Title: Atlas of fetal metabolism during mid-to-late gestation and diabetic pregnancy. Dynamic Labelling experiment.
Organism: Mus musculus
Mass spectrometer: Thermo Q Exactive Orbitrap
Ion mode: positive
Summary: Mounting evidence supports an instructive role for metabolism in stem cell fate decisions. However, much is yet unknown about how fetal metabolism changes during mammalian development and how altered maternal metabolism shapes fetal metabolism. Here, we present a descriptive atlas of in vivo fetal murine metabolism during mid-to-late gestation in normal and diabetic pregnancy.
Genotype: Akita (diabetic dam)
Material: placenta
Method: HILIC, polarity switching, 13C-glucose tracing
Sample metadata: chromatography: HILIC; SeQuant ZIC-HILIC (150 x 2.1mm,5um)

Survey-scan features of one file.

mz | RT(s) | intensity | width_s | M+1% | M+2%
293.9331 | 1276 | 2.1e4 | 308 | - | -
256.9327 | 1276 | 1.4e4 | 354 | - | -
234.9508 | 1276 | 8.5e3 | 271 | - | -
538.8373 | 1276 | 5.4e3 | 290 | - | -
393.9045 | 1276 | 4.3e3 | 173 | - | -
169.1331 | 1276 | 3.6e3 | 20 | - | -
674.7589 | 1276 | 3.5e3 | 49 | - | -
140.1066 | 1276 | 3.5e3 | 26 | - | -
516.8575 | 1276 | 3.4e3 | 101 | - | -
410.0165 | 1276 | 3.1e3 | 30 | - | -
418.8912 | 1276 | 2.9e3 | 23 | - | -
251.9773 | 1280 | 1.1e4 | 294 | - | -
690.7938 | 1280 | 9.2e3 | 390 | - | -
264.1583 | 1280 | 4.5e3 | 232 | - | -
585.9882 | 1280 | 4.4e3 | 69 | - | -
244.9444 | 1280 | 3.8e3 | 79 | - | -
174.0004 | 1283 | 8.7e4 | 330 | - | -
197.0164 | 1283 | 6.8e4 | 340 | - | -
378.8990 | 1283 | 2.3e4 | 410 | - | -
227.2000 | 1286 | 4.2e3 | 105 | - | -
151.0862 | 1286 | 3.7e3 | 66 | - | -
188.1279 | 1286 | 3.7e3 | 23 | - | -
97.0078 | 1286 | 3.5e3 | 39 | - | -
224.1268 | 1286 | 3.2e3 | 26 | - | -
274.9431 | 1290 | 6.5e4 | 397 | - | -
261.1200 | 1290 | 4.5e4 | 304 | - | -
120.1018 | 1290 | 3.5e4 | 193 | - | -
256.9827 | 1290 | 2.3e4 | 357 | - | -
172.0963 | 1290 | 1.0e4 | 370 | - | -
423.1810 | 1290 | 8.8e3 | 124 | - | -
275.9426 | 1290 | 8.0e3 | 330 | - | -
140.0702 | 1290 | 5.4e3 | 331 | - | -
173.0165 | 1290 | 5.1e3 | 225 | - | -
95.0398 | 1290 | 4.7e3 | 147 | - | -
658.7862 | 1290 | 4.5e3 | 314 | - | -
316.9115 | 1290 | 3.9e3 | 137 | - | -
299.2570 | 1290 | 3.7e3 | 108 | - | -
214.0982 | 1293 | 5.1e4 | 327 | - | -
212.0838 | 1293 | 4.8e4 | 212 | - | -
212.1040 | 1293 | 3.2e4 | 363 | - | -
810.7387 | 1293 | 7.4e3 | 238 | - | -
294.9301 | 1293 | 7.0e3 | 228 | - | -
129.1272 | 1293 | 4.4e3 | 102 | - | -
199.9798 | 1296 | 1.1e4 | 255 | - | -
212.1112 | 1296 | 1.0e4 | 225 | - | -
572.8246 | 1296 | 9.2e3 | 304 | - | -
496.8679 | 1296 | 6.2e3 | 457 | - | -
212.0607 | 1296 | 5.1e3 | 92 | - | -
137.0246 | 1296 | 4.3e3 | 529 | - | -
634.8287 | 1296 | 3.2e3 | 52 | - | -
353.9196 | 1299 | 7.7e3 | 344 | - | -
141.0654 | 1299 | 6.9e3 | 517 | - | -
450.0086 | 1299 | 4.8e3 | 350 | - | -
268.1030 | 1299 | 3.4e3 | 75 | - | -
169.0966 | 1299 | 3.4e3 | 36 | - | -
143.1063 | 1303 | 1.1e4 | 424 | - | -
252.0479 | 1303 | 9.7e3 | 314 | - | -
175.0000 | 1303 | 5.6e3 | 327 | - | -
254.0626 | 1303 | 5.1e3 | 222 | - | -
168.1015 | 1303 | 3.5e3 | 23 | - | -
215.0937 | 1306 | 2.2e4 | 307 | - | -
220.1813 | 1306 | 6.3e3 | 403 | - | -
121.0267 | 1306 | 5.2e3 | 317 | - | -
98.0715 | 1306 | 5.1e3 | 350 | - | -
152.0702 | 1306 | 4.7e3 | 124 | - | -
175.0896 | 1306 | 4.4e3 | 121 | - | -
195.1376 | 1306 | 4.2e3 | 144 | - | -
154.1223 | 1306 | 4.2e3 | 29 | - | -
217.9901 | 1306 | 3.6e3 | 49 | - | -
160.9665 | 1306 | 3.5e3 | 52 | - | -
173.1362 | 1306 | 3.3e3 | 62 | - | -
169.1332 | 1306 | 3.1e3 | 20 | - | -
100.0759 | 1309 | 5.0e4 | 467 | - | -
212.0858 | 1309 | 3.9e4 | 236 | - | -
160.1328 | 1309 | 1.4e4 | 26 | - | -
163.1154 | 1309 | 1.0e4 | 13 | - | -
222.9951 | 1309 | 8.6e3 | 271 | - | -
300.9215 | 1309 | 7.7e3 | 304 | - | -
146.1171 | 1309 | 5.8e3 | 193 | - | -
204.1225 | 1309 | 5.4e3 | 59 | - | -
110.0965 | 1309 | 3.7e3 | 52 | - | -
199.1323 | 1309 | 3.3e3 | 46 | - | -
181.0855 | 1309 | 3.1e3 | 46 | - | -
195.0873 | 1312 | 2.6e4 | 345 | - | -
202.0679 | 1312 | 5.6e3 | 122 | - | -
225.1226 | 1312 | 4.7e3 | 533 | - | -
97.0078 | 1312 | 4.1e3 | 33 | - | -
141.1018 | 1312 | 4.0e3 | 274 | - | -
253.1789 | 1312 | 3.9e3 | 82 | - | -
175.9972 | 1312 | 3.5e3 | 56 | - | -
198.0158 | 1312 | 3.3e3 | 33 | - | -
187.0961 | 1312 | 3.0e3 | 46 | - | -
193.0942 | 1316 | 5.7e4 | 477 | 10 | -
212.1051 | 1316 | 4.3e4 | 189 | - | -
137.1321 | 1316 | 1.4e4 | 351 | - | -
126.0547 | 1316 | 4.8e3 | 513 | - | -
356.8904 | 1316 | 4.2e3 | 111 | - | -
167.1426 | 1316 | 2.9e3 | 20 | - | -
145.0184 | 1319 | 6.3e4 | 314 | - | -
162.0449 | 1319 | 1.1e4 | 206 | - | -
251.0536 | 1319 | 9.5e3 | 334 | - | -
400.8819 | 1319 | 9.0e3 | 540 | - | -
612.8159 | 1319 | 6.6e3 | 98 | - | -
232.0397 | 1319 | 6.2e3 | 196 | - | -
93.0701 | 1319 | 5.7e3 | 314 | - | -
187.1071 | 1319 | 4.4e3 | 127 | - | -
212.1169 | 1319 | 4.4e3 | 30 | - | -
234.1843 | 1319 | 4.0e3 | 36 | - | -
262.1428 | 1319 | 3.5e3 | 56 | - | -
418.8912 | 1319 | 3.4e3 | 36 | - | -
241.1537 | 1322 | 4.6e4 | 373 | 14 | -
121.0187 | 1322 | 4.2e4 | 225 | - | -
96.0238 | 1322 | 2.1e4 | 271 | - | -
438.8395 | 1322 | 1.9e4 | 533 | 23 | -
445.1631 | 1322 | 1.8e4 | 115 | - | -
494.8473 | 1322 | 1.4e4 | 304 | - | -
153.1270 | 1322 | 1.0e4 | 410 | - | -
217.0058 | 1322 | 7.6e3 | 193 | - | -
165.0082 | 1322 | 7.6e3 | 213 | - | -
212.1147 | 1322 | 5.7e3 | 52 | - | -
184.0634 | 1322 | 5.1e3 | 154 | - | -
181.9816 | 1322 | 3.7e3 | 20 | - | -
774.7738 | 1322 | 3.6e3 | 29 | - | -
374.9019 | 1325 | 7.5e4 | 487 | - | -
196.0800 | 1325 | 1.6e4 | 295 | - | -
174.9844 | 1325 | 1.2e4 | 310 | - | -
376.8987 | 1325 | 9.1e3 | 380 | - | -
297.9246 | 1325 | 6.7e3 | 101 | - | -
198.9957 | 1325 | 5.4e3 | 222 | - | -
594.8057 | 1325 | 4.8e3 | 30 | - | -
298.9218 | 1325 | 4.4e3 | 85 | - | -
344.2266 | 1325 | 4.0e3 | 108 | - | -
168.1015 | 1325 | 3.5e3 | 36 | - | -
534.8393 | 1325 | 3.4e3 | 23 | - | -
188.1279 | 1325 | 3.3e3 | 43 | - | -
98.0966 | 1325 | 3.1e3 | 59 | - | -
124.0868 | 1325 | 3.0e3 | 33 | - | -
110.1046 | 1325 | 2.9e3 | 43 | - | -
163.0289 | 1329 | 3.8e4 | 297 | - | -
139.0290 | 1329 | 1.6e4 | 219 | - | -
212.0778 | 1329 | 1.0e4 | 46 | - | -
122.0027 | 1329 | 8.0e3 | 209 | - | -
143.0811 | 1329 | 5.5e3 | 444 | - | -
178.9683 | 1329 | 5.2e3 | 219 | - | -
153.0655 | 1329 | 4.2e3 | 111 | - | -
280.1202 | 1329 | 4.0e3 | 46 | - | -
256.2625 | 1329 | 2.8e3 | 49 | - | -
338.8936 | 1332 | 7.6e3 | 118 | - | -
215.1019 | 1332 | 5.2e3 | 350 | - | -
236.0807 | 1332 | 4.7e3 | 177 | - | -
133.0857 | 1332 | 3.9e3 | 88 | - | -
85.0400 | 1332 | 3.7e3 | 39 | - | -
131.0812 | 1332 | 3.4e3 | 46 | - | -
440.8730 | 1332 | 3.1e3 | 23 | - | -
138.9631 | 1332 | 2.9e3 | 36 | - | -
378.8742 | 1335 | 1.7e4 | 109 | - | -
422.8627 | 1335 | 1.3e4 | 46 | - | -
460.8207 | 1335 | 7.5e3 | 82 | - | -
544.8035 | 1335 | 4.5e3 | 33 | - | -
482.8449 | 1335 | 4.3e3 | 49 | - | -
296.9249 | 1339 | 5.5e4 | 367 | - | -
196.9664 | 1339 | 2.7e4 | 294 | - | -
360.8628 | 1339 | 1.2e4 | 98 | - | -
278.9143 | 1339 | 5.7e3 | 268 | - | -
120.0555 | 1339 | 4.4e3 | 46 | - | -
204.1224 | 1339 | 3.6e3 | 26 | - | -
388.2525 | 1339 | 3.0e3 | 26 | - | -
240.9424 | 1342 | 6.5e3 | 36 | - | -
266.9137 | 1342 | 6.5e3 | 46 | - | -
466.8264 | 1342 | 6.3e3 | 33 | - | -
382.8444 | 1342 | 4.8e3 | 33 | - | -
300.9089 | 1342 | 4.4e3 | 33 | - | -
462.8549 | 1342 | 3.8e3 | 20 | - | -
83.0859 | 1342 | 3.3e3 | 33 | - | -
300.8963 | 1345 | 1.9e4 | 39 | - | -
362.8964 | 1345 | 1.7e4 | 39 | - | -
400.8553 | 1345 | 1.3e4 | 39 | - | -
444.8450 | 1345 | 1.0e4 | 39 | - | -
200.9500 | 1345 | 8.2e3 | 92 | - | -
366.8678 | 1345 | 7.7e3 | 29 | - | -
278.9270 | 1345 | 6.9e3 | 72 | - | -
344.8859 | 1345 | 5.6e3 | 33 | - | -
219.9822 | 1349 | 1.6e4 | 294 | - | -
322.8781 | 1349 | 1.2e4 | 30 | - | -
188.0240 | 1349 | 9.7e3 | 212 | - | -
422.8372 | 1349 | 8.1e3 | 23 | - | -
195.9823 | 1349 | 4.7e3 | 79 | - | -
280.9346 | 1349 | 4.1e3 | 20 | - | -
200.1277 | 1349 | 3.3e3 | 36 | - | -
103.0867 | 1349 | 3.1e3 | 13 | - | -
388.8495 | 1352 | 8.8e3 | 26 | - | -
550.8098 | 1352 | 5.7e3 | 33 | - | -
572.7897 | 1352 | 5.6e3 | 23 | - | -
488.8087 | 1352 | 5.6e3 | 23 | - | -
528.8003 | 1352 | 4.5e3 | 16 | - | -
472.8321 | 1352 | 4.3e3 | 20 | - | -
594.7718 | 1352 | 3.5e3 | 13 | - | -
212.0862 | 1355 | 3.2e4 | 30 | - | -
494.8133 | 1355 | 6.3e3 | 23 | - | -
346.8934 | 1355 | 5.8e3 | 13 | - | -
